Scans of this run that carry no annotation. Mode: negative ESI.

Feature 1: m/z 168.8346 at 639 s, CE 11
107.0009   2379
116.1236   582
118.9852   4255
124.0090   1098
124.9843   4028
125.0044   5288
125.0192   3481
126.0025   3325
132.8428   2553
134.8488   2898
136.8627   4577
168.8378   9999

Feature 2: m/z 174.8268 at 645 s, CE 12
119.0194   850
128.9651   1352
130.9670   5414
132.0573   1499
133.0505   2632
138.8529   1500
174.8262   9999

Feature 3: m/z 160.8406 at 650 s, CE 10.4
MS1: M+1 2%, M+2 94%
107.0153   2636
118.0262   761
119.0245   2148
135.0387   4365
142.9574   2007
160.8399   9999

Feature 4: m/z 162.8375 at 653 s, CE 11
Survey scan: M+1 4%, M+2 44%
121.0105   468
137.0250   224
162.8395   9999

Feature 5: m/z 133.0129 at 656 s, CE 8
114.9791   3893
115.0035   9999
115.9829   5330
117.0108   1536
133.0160   9078

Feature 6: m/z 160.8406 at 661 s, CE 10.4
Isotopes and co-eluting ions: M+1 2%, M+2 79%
105.0041   976
117.0296   820
118.0206   4992
119.0124   3989
119.0427   1622
122.9951   3181
160.8400   9999

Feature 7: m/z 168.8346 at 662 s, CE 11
102.9854   3174
104.9934   2392
107.0189   1814
123.0005   1743
125.0144   9999
132.8668   1207
134.8643   4362
148.9981   932
168.8342   6489

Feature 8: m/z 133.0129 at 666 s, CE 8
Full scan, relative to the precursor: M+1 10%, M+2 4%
114.9782   7105
115.0014   9999

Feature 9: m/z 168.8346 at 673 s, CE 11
119.0080   1506
124.0152   1390
124.9842   945
125.0248   9999
126.0271   3542
132.8588   1819
134.8315   720
134.8659   8285
136.8579   2956
139.9833   790
142.9632   1131
168.8346   9193

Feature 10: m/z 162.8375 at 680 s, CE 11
103.0368   5859
108.0044   9999
108.0192   6176
109.0310   2187
116.9847   3010
121.0106   3847
142.9743   1045
142.9943   2434

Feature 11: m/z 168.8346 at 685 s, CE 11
104.9957   2744
124.0109   4399
125.0214   9999
127.0049   1490
127.9917   1651
132.8504   3701
134.8461   5244
134.8650   8295
136.8619   2220
168.8342   5893

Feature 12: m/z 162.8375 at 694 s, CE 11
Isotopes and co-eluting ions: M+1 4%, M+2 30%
116.9958   1748
119.0042   1810
145.8980   960
157.1382   422
162.8338   9999

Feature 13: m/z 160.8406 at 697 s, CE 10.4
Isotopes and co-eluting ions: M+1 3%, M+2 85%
117.0372   746
118.0277   5483
119.0156   1485
133.0315   908
144.9919   1990
160.8422   9999

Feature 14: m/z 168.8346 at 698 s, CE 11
106.0039   857
125.0209   5014
132.8673   4587
134.8625   9999
136.8625   1222
168.8368   8500

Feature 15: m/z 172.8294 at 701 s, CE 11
100.9934   7724
101.9890   5249
102.9751   8169
114.9907   9456
116.9995   3444
119.0121   9999
129.0140   4574
129.9405   8434
130.0466   2637
130.9395   8756
130.9672   8272
136.8388   2571
136.8660   3574
145.0328   7206

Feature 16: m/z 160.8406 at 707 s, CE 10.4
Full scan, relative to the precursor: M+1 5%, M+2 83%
102.9812   1660
113.0195   381
118.0224   1117
119.0146   3069
119.9290   543
142.9696   1265
142.9946   1776
160.8416   9999

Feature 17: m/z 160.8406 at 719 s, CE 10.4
101.0095   322
113.0191   950
118.0149   1525
118.0299   1798
160.8399   9999

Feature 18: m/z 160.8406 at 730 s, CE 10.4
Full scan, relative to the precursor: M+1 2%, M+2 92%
108.0118   1006
116.9824   1731
118.0117   5454
118.0291   9999
120.9457   870
142.9738   2007
160.8403   5786

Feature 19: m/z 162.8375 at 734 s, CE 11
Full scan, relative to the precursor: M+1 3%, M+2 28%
116.9815   6528
116.9957   2773
119.0258   2607
135.0309   1589
142.9907   9023
144.9835   962
162.8391   9999

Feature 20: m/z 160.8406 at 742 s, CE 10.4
118.0076   4597
118.0298   2724
119.0142   9999
119.0329   3105
120.9920   1335
132.0059   2176
140.9947   1150
160.8409   5288

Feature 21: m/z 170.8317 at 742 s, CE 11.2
101.0004   1972
103.0013   1250
114.0096   3054
114.0238   2458
116.9912   3557
118.0111   3159
126.0969   1151
132.9833   1799
134.8651   6547
136.8633   9789
136.9067   2741
136.9189   895
170.8322   9999

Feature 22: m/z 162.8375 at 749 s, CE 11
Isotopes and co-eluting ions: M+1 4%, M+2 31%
101.0355   2335
107.0442   550
116.9958   1143
118.0332   1227
120.9394   1897
121.0011   854
132.8669   2014
162.8384   9999

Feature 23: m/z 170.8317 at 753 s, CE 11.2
101.9685   3911
104.9864   3420
120.9918   2461
127.0087   956
127.9523   2607
130.9763   3874
131.0828   615
132.9913   3318
134.8369   2428
134.8654   5371
136.8433   3574
136.8578   3413
143.0171   3676
152.9686   2314
154.8989   282
154.9251   5717
170.8333   9999

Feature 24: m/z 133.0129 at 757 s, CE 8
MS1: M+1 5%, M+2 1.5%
115.0045   9999
115.9999   2234
133.0101   5312

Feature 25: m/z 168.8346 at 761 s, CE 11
104.9919   4780
106.9973   1189
107.0132   1683
120.9915   497
124.0187   2185
125.0214   7431
132.8669   3576
134.8418   3000
134.8639   9999
135.9672   567
136.8629   909
136.9149   1510
141.0898   1308
142.9905   536
150.9939   653
168.8376   8734

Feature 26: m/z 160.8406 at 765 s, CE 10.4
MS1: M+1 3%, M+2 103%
118.0304   2168
119.0211   2165
120.0054   2086
142.9945   662
160.8392   9999

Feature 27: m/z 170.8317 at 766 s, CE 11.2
105.9911   1147
122.9951   1742
132.9803   2429
134.8448   1554
134.8651   1394
135.1241   1089
136.8496   2988
136.8614   9120
136.9108   1695
154.9473   1394
170.8306   9999

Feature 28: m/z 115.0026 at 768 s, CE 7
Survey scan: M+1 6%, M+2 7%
100.9094   7084
115.0005   9999

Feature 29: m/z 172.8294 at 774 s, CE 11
101.0038   2274
102.9871   3847
104.9904   4814
108.0009   3091
114.0516   4140
115.0125   4670
118.9995   9999
119.0095   8783
119.0726   407
136.8456   3632
136.8596   4084
138.8611   2389
143.1904   873
145.0160   4211
154.9560   4455
172.8297   4489

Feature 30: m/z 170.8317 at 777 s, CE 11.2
104.9901   6508
121.9787   9999
126.8725   2702
130.0525   7895
131.0350   2059
134.8432   3093
134.8651   4616
136.8389   5620
136.8615   4853
142.9696   3840
142.9940   2106
145.0380   3728
152.9737   3632
170.8302   7948

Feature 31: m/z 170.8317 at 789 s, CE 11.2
102.9804   4985
102.9936   4257
104.9937   8900
111.0804   6396
126.0232   4008
127.0142   2676
134.8489   2064
134.8634   6586
136.8497   2339
136.8629   9730
142.9906   5375
143.9832   2519
170.8339   9999

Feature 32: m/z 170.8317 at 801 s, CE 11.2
104.9815   6620
114.0207   1899
120.9893   2124
127.0128   5229
127.0957   3530
128.9744   535
134.8655   4221
136.8608   4487
138.8447   901
139.8729   2398
170.8348   9999

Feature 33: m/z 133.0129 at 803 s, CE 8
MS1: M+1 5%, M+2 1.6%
114.9850   3296
115.0037   9999
115.0679   437
116.0067   5292
116.9996   1814
133.0150   9442

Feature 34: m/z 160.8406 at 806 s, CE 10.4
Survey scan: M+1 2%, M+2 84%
101.0253   1605
113.0153   1063
114.0022   1617
115.0003   308
116.9703   2693
118.0166   3794
118.0298   6249
119.0136   2990
119.0502   609
120.0470   965
120.9914   1648
160.8412   9999

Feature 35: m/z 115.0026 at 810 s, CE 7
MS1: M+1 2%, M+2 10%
100.3509   889
115.0041   9999

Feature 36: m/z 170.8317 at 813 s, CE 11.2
104.9731   1457
105.9987   3286
120.9914   6879
127.1069   608
132.9793   4941
134.8508   7641
134.8661   9999
134.8812   1764
136.8375   2876
136.8602   5615
142.9940   3889
144.0000   2846
170.8309   9042

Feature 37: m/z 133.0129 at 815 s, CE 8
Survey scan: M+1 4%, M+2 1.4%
115.0043   9657
116.0076   1418
133.0129   9999

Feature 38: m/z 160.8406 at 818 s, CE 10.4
118.0278   6347
119.0156   920
143.8583   505
145.0087   489
160.8412   9999

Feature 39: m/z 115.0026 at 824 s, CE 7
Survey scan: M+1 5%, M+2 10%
100.2505   9999

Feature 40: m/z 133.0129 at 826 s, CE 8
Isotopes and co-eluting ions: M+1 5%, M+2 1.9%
115.0012   9999
116.9886   1482
133.0123   4301

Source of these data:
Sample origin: Homo sapiens
Mass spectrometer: Agilent 6550 QTOF
Sample: method: HILIC negative mode; material: follicular fluid; fertility status: Control; sample source: Follicular fluid
Dataset: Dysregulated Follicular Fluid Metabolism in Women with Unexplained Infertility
